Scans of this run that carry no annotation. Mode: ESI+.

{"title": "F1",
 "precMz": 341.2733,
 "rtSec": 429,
 "ms2": [[81.072, 1], [97.102, 1], [105.036, 59], [106.038, 3], [107.089, 1], [109.105, 1], [119.088, 1], [121.102, 3], [135.121, 2], [163.032, 1], [163.079, 55], [164.081, 5], [207.057, 1], [255.095, 1], [273.107, 2], [277.104, 1], [303.122, 1], [339.236, 3], [341.273, 100]]}

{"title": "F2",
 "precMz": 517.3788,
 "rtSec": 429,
 "ms2": [[85.103, 1], [89.062, 2], [133.089, 3], [144.082, 1], [177.113, 1], [189.119, 1], [227.124, 1], [275.114, 1], [277.099, 1], [515.336, 2], [515.384, 2], [517.382, 100]]}

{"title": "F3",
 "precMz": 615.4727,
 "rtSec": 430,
 "ms2": [[71.087, 3], [85.104, 3], [89.062, 15], [111.121, 3], [133.089, 32], [177.117, 20], [221.143, 6], [227.133, 4], [247.210, 6], [291.239, 4], [315.296, 3], [319.231, 100], [320.235, 18], [321.236, 5], [371.242, 5], [415.264, 6], [425.262, 3], [432.366, 5], [597.469, 11], [598.469, 3], [612.381, 3], [613.403, 5]]}

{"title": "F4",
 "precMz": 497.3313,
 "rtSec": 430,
 "ms2": [[71.088, 2], [85.103, 3], [89.062, 7], [131.071, 1], [133.089, 11], [144.080, 2], [177.114, 5], [221.140, 2], [233.072, 1], [241.222, 10], [251.086, 2], [277.102, 2], [296.200, 1], [375.207, 1], [433.202, 2], [451.210, 1], [472.308, 2], [494.319, 19], [494.579, 2], [494.824, 19], [495.327, 9], [497.331, 100]]}

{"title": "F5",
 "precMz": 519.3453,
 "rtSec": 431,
 "ms2": [[89.060, 4], [133.089, 8], [177.114, 4], [516.334, 13], [516.837, 10], [517.381, 100], [519.344, 95]]}

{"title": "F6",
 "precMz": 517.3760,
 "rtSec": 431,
 "ms2": [[85.103, 2], [87.047, 1], [89.061, 8], [124.083, 2], [133.089, 10], [144.080, 2], [155.103, 1], [177.116, 6], [221.146, 2], [227.133, 3], [245.143, 2], [277.103, 2], [289.169, 2], [333.194, 1], [375.203, 2], [377.222, 1], [449.167, 2], [494.328, 1], [515.275, 1], [515.330, 5], [515.360, 5], [517.382, 100]]}

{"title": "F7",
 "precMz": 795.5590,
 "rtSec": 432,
 "ms2": [[133.088, 1], [792.610, 1], [793.542, 4], [795.559, 100]]}

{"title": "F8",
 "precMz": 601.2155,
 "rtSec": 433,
 "ms2": [[85.104, 1], [89.062, 4], [105.037, 1], [117.093, 1], [133.089, 5], [149.062, 1], [163.078, 1], [177.115, 3], [233.083, 18], [234.087, 1], [261.116, 1], [365.140, 1], [381.102, 21], [382.105, 4], [409.134, 1], [421.133, 1], [479.176, 11], [480.177, 3], [481.185, 1], [599.372, 1], [599.435, 1], [601.216, 100]]}

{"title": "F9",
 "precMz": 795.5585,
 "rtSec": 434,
 "ms2": [[133.089, 1], [792.609, 1], [793.543, 2], [795.559, 100]]}

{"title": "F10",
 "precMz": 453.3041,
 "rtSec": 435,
 "ms2": [[85.104, 3], [89.062, 10], [97.103, 2], [102.070, 3], [133.089, 13], [177.115, 7], [183.083, 2], [189.046, 2], [207.058, 5], [233.074, 3], [251.086, 10], [275.116, 3], [277.101, 6], [321.126, 2], [428.283, 6], [428.783, 2], [433.337, 2], [450.294, 66], [450.795, 46], [451.298, 16], [451.797, 5], [453.302, 100]]}

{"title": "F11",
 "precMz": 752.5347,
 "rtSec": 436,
 "ms2": [[749.518, 2], [752.535, 100]]}

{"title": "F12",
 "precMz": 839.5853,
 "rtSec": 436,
 "ms2": [[89.063, 1], [133.087, 1], [177.115, 1], [835.638, 1], [836.637, 1], [837.563, 1], [839.586, 100]]}

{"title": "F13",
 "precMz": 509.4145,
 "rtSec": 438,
 "ms2": [[71.088, 15], [83.087, 4], [85.104, 25], [89.062, 100], [90.064, 5], [99.118, 6], [111.120, 5], [117.093, 5], [125.134, 4], [133.088, 93], [134.092, 5], [144.079, 5], [177.116, 39], [178.119, 4], [221.145, 5], [283.178, 6], [289.166, 6], [296.200, 8], [327.207, 15], [333.196, 5], [340.222, 7], [507.335, 14]]}

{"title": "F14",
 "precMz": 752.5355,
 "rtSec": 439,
 "ms2": [[751.532, 100], [752.536, 39]]}

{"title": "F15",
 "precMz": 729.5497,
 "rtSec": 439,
 "ms2": [[85.104, 11], [87.046, 8], [89.062, 47], [99.119, 6], [111.119, 5], [117.093, 9], [127.151, 7], [131.073, 5], [133.089, 100], [134.093, 7], [175.100, 6], [177.115, 50], [178.118, 5], [183.214, 11], [184.077, 4], [221.143, 12], [227.241, 5], [265.170, 4], [271.269, 7], [315.295, 7], [547.341, 4], [695.418, 5]]}

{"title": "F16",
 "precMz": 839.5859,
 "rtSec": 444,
 "ms2": [[89.062, 1], [133.089, 1], [177.116, 1], [835.636, 1], [836.638, 1], [839.586, 100]]}

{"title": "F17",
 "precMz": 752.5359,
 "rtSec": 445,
 "ms2": [[751.533, 100], [752.536, 39]]}

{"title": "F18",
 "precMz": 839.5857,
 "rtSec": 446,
 "ms2": [[133.088, 1], [177.114, 1], [835.641, 1], [839.586, 100]]}

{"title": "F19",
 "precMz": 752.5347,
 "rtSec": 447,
 "ms2": [[751.532, 100], [752.536, 38]]}

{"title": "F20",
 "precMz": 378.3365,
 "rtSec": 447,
 "ms2": [[71.087, 35], [72.094, 4], [85.104, 43], [89.062, 100], [90.067, 9], [99.119, 4], [107.073, 4], [111.121, 5], [113.136, 6], [126.049, 5], [133.089, 82], [134.093, 6], [139.054, 12], [151.100, 17], [177.115, 13], [195.127, 48], [196.128, 7], [230.158, 16], [233.075, 9], [251.085, 10], [277.106, 9], [355.225, 7]]}

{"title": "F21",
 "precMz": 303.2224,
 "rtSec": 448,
 "ms2": [[71.015, 21], [89.025, 100], [99.007, 5], [145.089, 17], [179.003, 7], [205.019, 8], [207.015, 4], [223.029, 3], [249.042, 4], [251.082, 4], [293.076, 6]]}

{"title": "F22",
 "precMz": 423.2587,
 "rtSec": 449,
 "ms2": [[134.987, 9], [152.998, 41], [162.982, 32], [180.993, 100], [181.997, 5], [199.004, 16], [237.057, 5]]}

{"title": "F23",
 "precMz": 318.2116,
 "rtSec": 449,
 "ms2": [[89.025, 7], [105.035, 10], [106.039, 9], [139.053, 5], [145.020, 7], [149.064, 18], [150.065, 17], [161.068, 22], [163.031, 12], [181.040, 11], [183.080, 13], [189.047, 9], [205.096, 11], [207.059, 33], [225.069, 6], [227.109, 16], [233.073, 24], [251.085, 42], [277.101, 28], [296.199, 14], [296.702, 4], [318.213, 100]]}

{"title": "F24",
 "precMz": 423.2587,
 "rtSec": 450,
 "ms2": [[134.987, 11], [152.998, 47], [162.982, 35], [180.993, 100], [181.997, 4], [199.004, 17], [237.057, 4]]}

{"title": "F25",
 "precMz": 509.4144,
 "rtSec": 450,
 "ms2": [[71.088, 9], [85.104, 19], [87.046, 4], [89.062, 92], [90.065, 5], [113.135, 5], [117.093, 3], [127.151, 8], [133.089, 100], [134.093, 11], [177.115, 38], [183.214, 8], [239.157, 4], [274.185, 8], [283.184, 5], [296.198, 57], [296.702, 19], [297.202, 6], [327.208, 7], [441.160, 4], [475.278, 3], [507.319, 7]]}

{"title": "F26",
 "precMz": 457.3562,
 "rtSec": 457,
 "ms2": [[119.090, 1], [133.103, 1], [135.118, 2], [154.088, 1], [163.152, 1], [175.113, 1], [189.167, 5], [190.170, 1], [207.178, 12], [208.181, 2], [215.147, 3], [229.162, 11], [230.165, 2], [231.176, 1], [233.158, 7], [234.162, 1], [247.172, 4], [399.314, 2], [437.347, 7], [438.351, 2], [455.357, 9], [457.356, 100]]}

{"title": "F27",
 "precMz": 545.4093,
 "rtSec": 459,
 "ms2": [[337.112, 1], [487.366, 1], [503.334, 1], [543.395, 3], [545.410, 100]]}

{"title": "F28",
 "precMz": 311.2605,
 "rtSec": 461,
 "ms2": [[105.035, 51], [105.072, 4], [121.102, 5], [149.063, 100], [311.261, 56]]}

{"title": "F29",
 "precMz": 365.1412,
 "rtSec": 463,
 "ms2": [[81.072, 5], [105.036, 6], [151.082, 5], [243.105, 10], [319.161, 8], [363.238, 9], [365.141, 100]]}

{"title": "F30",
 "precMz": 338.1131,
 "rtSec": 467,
 "ms2": [[98.978, 91], [105.034, 22], [109.101, 24], [116.987, 51], [121.104, 26], [131.087, 20], [133.102, 33], [135.002, 36], [145.106, 29], [147.120, 27], [159.000, 74], [161.137, 19], [177.010, 49], [338.114, 100]]}

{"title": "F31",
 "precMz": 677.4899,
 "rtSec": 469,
 "ms2": [[337.109, 8], [338.113, 2], [361.279, 1], [365.140, 16], [366.145, 4], [631.395, 1], [632.401, 1], [675.417, 1], [675.458, 1], [677.491, 100]]}

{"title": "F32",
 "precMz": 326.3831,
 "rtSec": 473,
 "ms2": [[184.209, 2], [186.224, 20], [187.228, 2], [326.383, 100]]}

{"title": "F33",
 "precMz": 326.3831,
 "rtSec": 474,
 "ms2": [[184.207, 2], [186.224, 20], [187.228, 3], [326.384, 100]]}

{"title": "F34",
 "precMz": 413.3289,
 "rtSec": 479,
 "ms2": [[81.072, 1], [95.084, 1], [105.072, 1], [107.051, 1], [109.105, 1], [123.117, 2], [135.117, 1], [149.134, 1], [157.104, 4], [159.118, 2], [171.119, 1], [173.135, 2], [175.114, 2], [183.120, 1], [199.150, 1], [213.169, 2], [271.212, 1], [331.224, 2], [393.357, 2], [411.313, 2], [411.369, 17], [413.330, 100]]}

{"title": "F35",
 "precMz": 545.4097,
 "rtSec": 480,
 "ms2": [[121.067, 1], [133.087, 1], [149.061, 1], [165.093, 1], [209.119, 1], [289.257, 1], [333.281, 1], [337.109, 1], [359.212, 1], [383.299, 1], [543.393, 2], [545.409, 100]]}

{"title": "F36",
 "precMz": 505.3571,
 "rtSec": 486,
 "ms2": [[501.382, 3], [502.386, 100], [503.389, 30], [505.356, 94]]}

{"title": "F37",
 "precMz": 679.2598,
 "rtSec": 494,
 "ms2": [[101.072, 3], [184.076, 2], [337.108, 48], [338.111, 9], [365.070, 2], [365.141, 100], [366.144, 20], [367.145, 4], [677.425, 5]]}

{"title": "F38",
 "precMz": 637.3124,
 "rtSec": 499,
 "ms2": [[147.119, 8], [239.050, 4], [295.113, 2], [337.028, 27], [338.030, 3], [393.091, 39], [394.095, 7], [469.124, 5], [525.187, 34], [526.190, 8], [581.250, 100], [582.253, 33], [583.256, 6], [637.313, 38]]}

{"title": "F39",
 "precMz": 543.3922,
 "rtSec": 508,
 "ms2": [[177.053, 3], [201.154, 2], [207.068, 3], [223.061, 10], [241.076, 4], [251.056, 16], [252.063, 4], [269.064, 3], [279.124, 2], [325.134, 3], [337.110, 6], [540.363, 5], [540.411, 4], [541.324, 2], [541.413, 19], [543.392, 100]]}

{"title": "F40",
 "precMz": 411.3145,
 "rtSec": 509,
 "ms2": [[81.073, 3], [95.087, 5], [109.104, 3], [123.118, 4], [149.133, 6], [157.104, 3], [161.097, 3], [171.118, 3], [173.095, 4], [177.167, 3], [185.135, 3], [191.108, 3], [203.179, 3], [255.211, 3], [411.313, 100]]}

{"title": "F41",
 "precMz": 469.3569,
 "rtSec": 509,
 "ms2": [[81.072, 4], [83.088, 7], [109.104, 6], [119.088, 3], [121.102, 4], [123.115, 4], [133.102, 5], [135.118, 3], [149.134, 6], [157.087, 5], [159.118, 4], [173.135, 3], [175.099, 3], [203.181, 4], [403.363, 3], [425.343, 7], [449.358, 4], [453.346, 5], [466.540, 100], [467.330, 3], [467.544, 45], [469.351, 11]]}

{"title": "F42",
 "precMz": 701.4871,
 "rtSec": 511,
 "ms2": [[127.113, 3], [149.140, 2], [184.076, 18], [189.114, 3], [309.278, 2], [310.281, 2], [333.208, 2], [365.139, 4], [401.231, 2], [439.381, 6], [440.387, 3], [505.348, 2], [698.489, 4], [699.486, 11], [701.488, 100]]}

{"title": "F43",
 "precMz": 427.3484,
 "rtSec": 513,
 "ms2": [[81.070, 5], [93.072, 5], [107.085, 6], [109.103, 5], [119.086, 7], [121.102, 6], [123.117, 5], [133.103, 8], [147.117, 6], [149.136, 7], [157.102, 12], [159.119, 7], [161.136, 6], [173.094, 6], [191.181, 5], [225.170, 5], [393.354, 6], [407.340, 6], [409.350, 5], [411.368, 8], [425.317, 7], [427.344, 100]]}

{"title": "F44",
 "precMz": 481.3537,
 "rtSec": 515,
 "ms2": [[95.087, 3], [97.067, 2], [105.071, 2], [107.086, 3], [109.101, 2], [123.083, 2], [125.097, 4], [147.117, 2], [189.115, 2], [478.345, 6], [479.359, 4], [481.355, 100]]}

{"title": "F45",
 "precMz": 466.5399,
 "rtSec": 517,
 "ms2": [[85.066, 1], [102.093, 2], [109.105, 1], [131.088, 1], [159.116, 2], [214.255, 1], [242.289, 2], [311.298, 9], [328.327, 4], [368.357, 19], [369.361, 3], [466.539, 100]]}

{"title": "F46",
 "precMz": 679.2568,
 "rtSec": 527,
 "ms2": [[199.136, 3], [337.108, 51], [338.111, 10], [339.116, 2], [365.140, 100], [366.143, 25], [367.144, 3], [498.454, 4], [675.959, 2], [676.477, 3], [677.467, 7]]}

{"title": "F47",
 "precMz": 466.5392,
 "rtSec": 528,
 "ms2": [[95.086, 1], [133.098, 1], [242.288, 2], [311.300, 1], [368.356, 2], [463.334, 1], [464.336, 1], [466.540, 100]]}

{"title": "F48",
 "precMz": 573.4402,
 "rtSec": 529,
 "ms2": [[123.117, 2], [133.086, 2], [153.094, 2], [167.034, 2], [199.135, 2], [211.026, 5], [239.017, 4], [249.112, 2], [257.030, 23], [258.034, 2], [261.110, 5], [275.165, 2], [337.110, 4], [338.105, 2], [365.137, 6], [411.370, 4], [431.243, 2], [553.426, 2], [570.397, 3], [570.452, 5], [571.422, 11], [573.440, 100]]}

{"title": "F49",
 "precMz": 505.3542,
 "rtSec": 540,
 "ms2": [[199.132, 1], [313.283, 1], [477.336, 1], [503.333, 3], [503.408, 1], [505.355, 100]]}

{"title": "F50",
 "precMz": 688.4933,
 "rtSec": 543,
 "ms2": [[115.077, 20], [117.092, 41], [125.098, 19], [171.102, 14], [175.134, 30], [189.113, 44], [227.130, 100], [331.210, 17], [389.254, 18], [397.224, 31], [398.228, 14], [415.237, 48], [437.217, 17], [447.298, 32], [483.373, 50], [484.376, 22], [505.351, 54], [563.383, 24], [621.425, 16], [653.466, 32], [685.477, 16], [688.492, 15]]}

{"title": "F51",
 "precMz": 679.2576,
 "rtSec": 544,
 "ms2": [[108.088, 3], [117.093, 2], [337.108, 51], [338.110, 9], [365.139, 100], [366.143, 21], [367.145, 3], [676.487, 2], [677.398, 3], [677.470, 8]]}

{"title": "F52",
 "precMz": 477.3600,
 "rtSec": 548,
 "ms2": [[474.353, 3], [475.314, 4], [475.346, 6], [477.359, 100]]}

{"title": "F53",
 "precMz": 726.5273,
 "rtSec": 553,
 "ms2": [[117.092, 39], [157.121, 22], [175.135, 25], [186.127, 19], [313.198, 16], [389.254, 25], [438.294, 14], [438.799, 13], [447.296, 30], [448.300, 13], [467.309, 15], [505.339, 30], [506.343, 22], [563.382, 33], [621.423, 20], [667.342, 26], [679.477, 13], [723.395, 100], [723.500, 28], [724.413, 49], [724.474, 48], [724.977, 53]]}

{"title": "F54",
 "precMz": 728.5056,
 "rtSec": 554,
 "ms2": [[117.092, 5], [157.105, 3], [175.135, 4], [184.073, 2], [186.125, 2], [233.179, 2], [313.204, 2], [389.254, 4], [447.300, 5], [448.299, 2], [505.338, 4], [563.385, 3], [621.419, 4], [679.469, 3], [724.977, 2], [725.419, 3], [725.505, 12], [725.838, 12], [726.177, 10], [726.508, 7], [726.836, 2], [728.504, 100]]}

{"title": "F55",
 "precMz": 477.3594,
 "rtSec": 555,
 "ms2": [[475.348, 1], [477.359, 100]]}

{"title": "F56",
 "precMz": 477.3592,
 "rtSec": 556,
 "ms2": [[475.336, 1], [477.359, 100]]}

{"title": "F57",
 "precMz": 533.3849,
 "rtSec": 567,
 "ms2": [[124.084, 1], [163.113, 1], [223.131, 1], [249.110, 2], [262.254, 1], [275.132, 1], [277.142, 2], [381.810, 1], [531.258, 1], [531.384, 11], [533.385, 100]]}

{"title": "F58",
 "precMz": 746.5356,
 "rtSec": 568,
 "ms2": [[99.082, 15], [115.076, 32], [117.091, 58], [157.106, 21], [157.122, 22], [175.134, 41], [184.075, 100], [186.127, 13], [233.178, 22], [313.202, 19], [331.212, 19], [389.255, 41], [447.296, 56], [448.298, 15], [505.339, 44], [563.382, 45], [564.382, 13], [603.532, 20], [621.419, 35], [679.465, 26], [737.507, 23], [743.520, 18]]}

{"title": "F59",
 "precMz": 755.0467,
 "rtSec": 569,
 "ms2": [[99.081, 22], [115.077, 45], [117.092, 59], [157.104, 19], [175.135, 52], [184.075, 100], [186.125, 39], [233.175, 32], [331.216, 18], [361.276, 60], [371.241, 24], [389.257, 49], [411.365, 21], [447.294, 62], [457.311, 33], [505.337, 47], [563.379, 51], [621.424, 51], [679.463, 42], [737.512, 26], [738.513, 20], [751.517, 31]]}

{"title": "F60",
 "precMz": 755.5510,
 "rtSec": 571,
 "ms2": [[115.076, 9], [117.092, 26], [157.105, 12], [184.075, 100], [186.126, 10], [331.215, 7], [361.274, 23], [389.252, 20], [392.296, 11], [445.234, 9], [447.299, 17], [457.320, 14], [458.315, 7], [505.341, 21], [563.383, 15], [564.387, 8], [621.433, 12], [679.461, 11], [737.506, 10], [752.521, 14], [753.551, 44], [755.562, 57]]}

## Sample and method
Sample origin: Homo sapiens
Mass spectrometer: maXis
Study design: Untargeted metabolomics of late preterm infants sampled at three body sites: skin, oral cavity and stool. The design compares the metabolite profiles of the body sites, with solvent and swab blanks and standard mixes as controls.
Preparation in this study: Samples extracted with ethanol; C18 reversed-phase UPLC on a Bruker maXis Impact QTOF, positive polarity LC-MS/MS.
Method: C18 RP-UPLC maXis Impact positive mode
Material: oral cavity swab
Clinical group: healthy late preterm infant
